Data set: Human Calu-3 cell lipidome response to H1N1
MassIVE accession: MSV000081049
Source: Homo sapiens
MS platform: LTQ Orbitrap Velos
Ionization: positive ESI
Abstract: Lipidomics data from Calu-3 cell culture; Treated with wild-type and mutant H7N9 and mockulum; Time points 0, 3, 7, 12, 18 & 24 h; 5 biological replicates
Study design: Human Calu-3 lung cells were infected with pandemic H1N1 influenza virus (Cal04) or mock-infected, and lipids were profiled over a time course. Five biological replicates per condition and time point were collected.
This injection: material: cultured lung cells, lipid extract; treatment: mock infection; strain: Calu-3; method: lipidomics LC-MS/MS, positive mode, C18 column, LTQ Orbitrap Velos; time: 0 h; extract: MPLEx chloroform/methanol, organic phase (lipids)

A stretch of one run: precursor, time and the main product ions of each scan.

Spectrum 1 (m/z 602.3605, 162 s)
#ProductMz	RA
431.3593	17.1
487.4245	100.0
489.2801	5.2
539.2548	8.1
566.4502	13.3
584.3998	25.7
585.3916	11.2

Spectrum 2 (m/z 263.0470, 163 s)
#ProductMz	RA
105.1044	6.3
157.0761	4.8
173.0241	4.1
187.9249	7.1
217.1058	34.3
218.9886	6.1
245.1385	100.0
246.0391	8.2

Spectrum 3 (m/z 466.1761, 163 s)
#ProductMz	RA
283.1579	4.8
355.2079	6.2
409.0978	8.9
410.1038	32.8
411.1539	60.7
421.4973	4.9
430.3686	6.6
448.2185	10.1
449.1809	100.0

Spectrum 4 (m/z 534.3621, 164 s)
#ProductMz	RA
375.1730	17.2
376.1749	78.2
377.1775	90.0
431.2306	7.8
432.2373	52.1
433.2404	100.0
488.2997	4.9
489.3024	52.6
534.3588	9.4

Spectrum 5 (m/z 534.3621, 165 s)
#ProductMz	RA
432.2356	7.8
433.2121	17.4
488.2979	18.1
489.2897	100.0

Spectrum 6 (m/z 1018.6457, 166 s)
#ProductMz	RA
423.0013	13.5
533.0416	14.6
569.3821	35.1
570.3026	60.9
656.5076	15.3
881.7765	23.8
981.1348	17.6
1000.3448	85.3
1001.3291	100.0
1011.7889	61.5

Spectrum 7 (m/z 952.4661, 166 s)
#ProductMz	RA
595.5427	10.5
603.6212	11.4
767.5859	14.9
860.5366	9.5
892.4824	12.1
907.9680	10.1
908.7753	13.6
920.0361	12.5
934.4114	100.0
935.5125	91.5

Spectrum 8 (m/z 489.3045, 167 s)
#ProductMz	RA
319.1062	9.3
320.1121	23.4
321.1144	22.5
375.1671	16.1
376.1748	59.4
377.1776	100.0
433.2419	8.4

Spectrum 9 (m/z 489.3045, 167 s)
#ProductMz	RA
376.2363	4.5
377.2457	12.2
432.2767	28.1
433.2604	100.0

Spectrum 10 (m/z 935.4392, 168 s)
#ProductMz	RA
319.0234	4.8
375.1432	43.6
431.1936	35.9
449.0684	4.8
487.2696	100.0

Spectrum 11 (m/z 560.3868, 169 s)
#ProductMz	RA
417.3479	10.3
431.2252	16.8
453.3890	10.4
487.3612	87.6
496.8537	23.5
518.7714	9.1
525.3152	16.9
542.4417	54.3
543.4110	100.0
551.9404	11.7

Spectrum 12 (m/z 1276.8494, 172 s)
#ProductMz	RA
766.5857	35.8
854.4834	27.9
931.4119	30.1
978.6869	80.0
1063.8835	26.8
1125.1587	34.6
1154.9521	34.8
1258.9352	100.0
1269.5826	32.4
1272.0283	28.3

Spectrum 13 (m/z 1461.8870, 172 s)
#ProductMz	RA
864.4856	14.6
975.7334	20.8
1187.9879	33.3
1320.6548	21.5
1401.0155	14.7
1417.7573	25.0
1438.5032	100.0
1443.2711	43.7
1444.1737	17.0
1456.8837	15.5

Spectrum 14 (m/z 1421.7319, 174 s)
#ProductMz	RA
779.6909	28.0
873.5409	35.8
1070.1301	31.1
1243.8846	38.1
1358.6666	100.0
1360.4005	41.2
1376.5114	66.2
1387.6624	33.6
1403.1265	67.9
1403.8053	30.5

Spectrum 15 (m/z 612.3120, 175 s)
#ProductMz	RA
319.1093	6.1
375.1719	100.0
431.2343	56.1
487.2965	11.0

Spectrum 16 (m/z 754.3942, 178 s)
#ProductMz	RA
266.1777	32.4
488.9562	33.1
620.3432	28.6
639.5090	42.7
655.5709	31.0
656.2964	36.1
659.6250	26.1
682.2178	41.9
736.5861	100.0
744.3770	55.5

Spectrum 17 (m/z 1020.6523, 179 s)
#ProductMz	RA
357.2632	15.2
687.7675	15.0
901.6427	14.8
958.6282	15.5
965.6132	14.9
978.6123	16.7
985.0350	39.2
1002.4626	100.0
1003.2410	25.2
1004.8860	28.5

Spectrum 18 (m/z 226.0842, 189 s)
#ProductMz	RA
137.1084	8.1
152.1825	4.6
153.1068	5.5
167.1913	17.2
180.2030	4.9
184.2267	5.9
196.1331	6.2
198.1109	11.4
208.1455	100.0
209.1283	50.9

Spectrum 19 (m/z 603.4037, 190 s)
#ProductMz	RA
266.0213	26.5
322.3932	29.9
442.1596	18.2
522.0447	100.0
523.0549	87.4
535.3134	19.2
566.8730	28.7
576.6289	20.0
586.5671	21.5
599.1434	20.0

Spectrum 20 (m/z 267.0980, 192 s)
#ProductMz	RA
98.9843	4.6
179.1040	11.9
184.8887	24.1
184.9793	5.8
209.0781	26.7
224.9785	100.0
249.1101	4.2

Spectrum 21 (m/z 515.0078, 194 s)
#ProductMz	RA
104.9925	36.8
186.9953	100.0
268.9984	54.0

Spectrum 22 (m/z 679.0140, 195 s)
#ProductMz	RA
104.9923	36.1
186.9950	100.0
268.9980	73.0

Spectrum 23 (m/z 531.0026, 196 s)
#ProductMz	RA
104.9923	12.9
144.9847	17.9
186.9950	23.6
226.9876	100.0
268.9981	24.0

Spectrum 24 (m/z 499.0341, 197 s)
#ProductMz	RA
104.9923	50.2
128.9534	14.3
171.0215	20.0
186.9950	100.0
252.9433	5.2
253.0242	17.6
268.9979	43.2

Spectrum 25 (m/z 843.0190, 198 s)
#ProductMz	RA
413.4273	33.5
678.8225	100.0
747.2910	65.4
761.0215	52.0
762.3480	27.6
783.5475	39.5
791.8597	80.3
797.0260	63.5
806.6788	70.4
829.2170	46.7

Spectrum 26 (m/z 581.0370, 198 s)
#ProductMz	RA
104.9923	41.3
128.9534	78.4
171.0209	8.4
186.9948	100.0
228.9838	6.9
238.9438	15.5
252.9436	27.7
253.0253	10.5
268.9985	40.7
520.0861	6.5

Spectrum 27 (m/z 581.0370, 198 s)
#ProductMz	RA
416.9706	29.8
432.9792	30.4
498.0045	4.6
499.0139	100.0
536.9769	20.6
543.2668	5.5
549.0385	4.8
551.7429	4.1
558.3635	4.1
559.2208	9.9

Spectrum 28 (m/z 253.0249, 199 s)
#ProductMz	RA
104.9978	9.5
170.9473	100.0
187.0099	15.8
208.9779	4.1
235.1838	10.3

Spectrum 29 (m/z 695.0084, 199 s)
#ProductMz	RA
531.0869	25.6
606.9154	7.5
612.9936	21.8
637.0706	22.9
650.2932	10.2
651.0073	100.0
657.0383	6.4
665.9657	8.9
672.8488	15.7
676.5892	8.5

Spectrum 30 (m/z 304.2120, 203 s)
#ProductMz	RA
128.9536	4.8
215.1277	100.0
304.2120	66.6

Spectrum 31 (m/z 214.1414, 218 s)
#ProductMz	RA
142.0160	11.7
152.1891	12.9
154.1170	7.6
156.0847	16.7
158.0289	97.9
168.0317	15.7
172.2240	9.2
182.0010	17.7
196.1532	100.0
197.1763	24.2

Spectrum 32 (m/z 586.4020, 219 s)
#ProductMz	RA
209.9670	16.5
400.1286	16.1
431.2259	18.6
433.1320	19.9
487.2918	100.0
524.7691	12.8
554.2996	20.8
566.0510	11.2
568.2050	34.1
569.2388	15.7

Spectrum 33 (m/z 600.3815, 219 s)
#ProductMz	RA
114.0914	100.0
375.1715	42.2
431.2338	25.3
487.2961	4.9

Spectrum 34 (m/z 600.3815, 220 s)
#ProductMz	RA
413.1624	6.2
431.2531	12.3
487.2903	100.0
538.2081	4.1
582.2305	7.4
591.3358	6.2

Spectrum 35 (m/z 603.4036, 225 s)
#ProductMz	RA
210.1064	26.4
439.0405	17.1
472.0190	21.1
504.2084	26.1
518.1567	40.3
545.3141	100.0
559.2128	32.6
575.1133	19.0
585.1573	22.5
586.4157	26.3

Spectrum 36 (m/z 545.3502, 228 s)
#ProductMz	RA
358.0846	22.1
392.0106	42.6
414.0927	22.9
460.2083	58.3
469.0748	24.1
485.1811	19.3
487.3201	51.4
502.1776	30.8
527.0975	39.0
528.1211	100.0

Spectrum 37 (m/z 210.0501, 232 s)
#ProductMz	RA
95.0743	7.5
138.1766	5.4
154.0142	5.4
168.0844	8.2
177.1366	8.5
178.1305	33.9
179.1953	6.7
182.1721	8.9
192.0754	100.0
193.0051	35.1

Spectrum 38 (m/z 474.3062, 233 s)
#ProductMz	RA
215.0670	100.0
216.0422	4.0
260.1713	6.4
388.9911	4.7
456.0347	6.5
457.3237	21.4
474.3097	25.0

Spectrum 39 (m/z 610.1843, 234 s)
#ProductMz	RA
149.0447	16.2
221.0841	29.3
239.0945	10.7
281.0509	16.8
285.0094	21.5
299.0612	17.9
355.0697	100.0
400.9840	10.5
415.0361	9.7
418.9950	6.5

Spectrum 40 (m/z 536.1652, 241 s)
#ProductMz	RA
128.9536	9.9
149.0447	64.6
221.0841	13.5
223.0635	13.7
281.0508	94.7
299.0613	100.0
341.0184	12.0
344.9760	23.6
359.0278	16.1
415.0364	53.5

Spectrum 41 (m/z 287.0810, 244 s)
#ProductMz	RA
176.9737	100.0
195.9386	8.7
224.8946	5.6
226.9465	38.4
228.1347	6.4
243.1336	24.3
255.0676	22.8
257.0624	5.5
269.1129	29.9
270.1301	4.3

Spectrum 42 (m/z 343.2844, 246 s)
#ProductMz	RA
119.0117	39.3
231.0604	100.0
240.2401	21.9
243.0333	44.9
254.2091	25.5
255.1399	90.8
283.1502	24.0
285.1628	20.9
311.2365	20.9
325.0620	81.8

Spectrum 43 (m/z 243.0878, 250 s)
#ProductMz	RA
154.0343	14.2
155.0598	10.4
169.1424	11.1
181.1512	13.4
186.9903	23.0
198.0791	31.3
199.1124	70.1
207.1191	24.0
225.0486	100.0
226.1717	35.3

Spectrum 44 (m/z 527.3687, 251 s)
#ProductMz	RA
201.0952	35.1
215.0344	58.8
268.1301	93.5
282.1499	56.0
296.1818	100.0
313.2812	24.6
327.2655	18.2
341.2129	25.2
467.0672	18.6
510.2303	18.4

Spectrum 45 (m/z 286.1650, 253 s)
#ProductMz	RA
154.1460	15.6
198.1502	9.2
242.1236	100.0
268.1298	15.6
269.2542	11.8

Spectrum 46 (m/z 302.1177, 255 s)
#ProductMz	RA
107.9820	3.6
128.9534	13.6
176.2120	4.9
184.8894	5.6
213.1483	59.5
276.8319	4.6
302.1179	100.0

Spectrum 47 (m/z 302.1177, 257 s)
#ProductMz	RA
186.0427	16.2
191.9060	18.6
212.1746	9.8
213.0993	68.3
217.0117	12.2
257.8320	22.6
260.1330	15.1
267.1367	13.0
284.1982	100.0
285.1562	58.1

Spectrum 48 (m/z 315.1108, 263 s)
#ProductMz	RA
117.0716	48.9
187.1136	27.9
213.1164	12.3
241.2761	64.9
253.0682	18.4
255.2121	37.1
256.8903	15.0
269.1907	27.9
285.1565	12.9
297.1293	100.0

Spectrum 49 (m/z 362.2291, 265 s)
#ProductMz	RA
247.0810	19.3
248.0293	21.1
249.0492	28.6
281.0891	16.9
299.1690	16.4
302.1345	23.7
317.9377	20.2
326.0816	16.9
344.2122	100.0
345.1143	73.3

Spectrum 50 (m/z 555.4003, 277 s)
#ProductMz	RA
215.0692	41.6
296.1722	100.0
297.1803	10.0
341.3309	16.1
537.1306	5.1

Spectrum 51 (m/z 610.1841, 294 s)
#ProductMz	RA
149.0447	18.0
221.0840	26.8
239.0944	10.0
281.0507	16.5
285.0092	26.1
299.0612	18.3
355.0697	100.0
400.9843	11.9
415.0359	12.1
418.9941	7.6

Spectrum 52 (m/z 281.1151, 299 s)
#ProductMz	RA
105.0634	5.3
155.0931	4.0
161.0697	5.1
235.1483	13.6
245.0951	14.6
249.1751	5.5
263.0888	100.0
263.9863	6.7

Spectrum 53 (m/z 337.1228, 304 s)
#ProductMz	RA
91.1028	34.4
193.0596	8.6
231.0856	54.1
258.9945	71.9
279.1183	20.5
291.2829	12.4
305.2356	8.5
309.2033	33.5
319.1025	100.0
320.1865	7.1

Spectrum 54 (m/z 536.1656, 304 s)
#ProductMz	RA
149.0447	61.5
167.0553	11.1
221.0838	12.8
223.0637	10.7
281.0508	90.6
299.0614	100.0
341.0165	11.3
344.9759	22.1
359.0283	17.3
415.0363	51.8

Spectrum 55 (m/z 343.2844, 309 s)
#ProductMz	RA
118.9757	24.2
203.0577	9.4
231.1781	100.0
243.1276	54.8
269.2276	16.6
285.2205	10.7
298.9659	19.1
315.1607	9.3
325.1823	68.9
326.1807	22.1

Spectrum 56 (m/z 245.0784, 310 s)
#ProductMz	RA
120.8355	0.9
128.9534	5.5
184.8879	2.0
216.9424	1.0
217.0405	1.8
245.0784	100.0

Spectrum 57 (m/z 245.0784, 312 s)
#ProductMz	RA
115.0565	16.1
133.0730	31.6
169.0755	11.7
171.1935	12.2
185.1834	11.5
187.1644	14.8
215.1527	9.7
217.1278	18.2
227.1382	100.0
228.1338	11.6

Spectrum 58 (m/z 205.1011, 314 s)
#ProductMz	RA
133.0321	100.0
147.1010	20.0
149.1121	10.5
161.0668	7.0
163.0658	19.4
163.9750	14.3
187.1085	24.5
188.0965	32.4
189.1830	7.9
203.0746	11.9

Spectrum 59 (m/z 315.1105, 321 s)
#ProductMz	RA
117.0328	12.5
203.0405	13.0
212.1455	33.1
241.1854	21.3
255.1239	16.3
256.9882	12.2
269.2626	17.7
279.2160	10.1
297.0517	100.0
298.0432	24.6

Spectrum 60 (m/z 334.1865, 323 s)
#ProductMz	RA
96.0805	7.0
116.0691	7.0
124.0752	18.7
128.9534	16.0
133.0639	7.9
147.0804	9.9
149.0589	11.9
215.1276	6.8
219.1727	15.1
306.1699	100.0
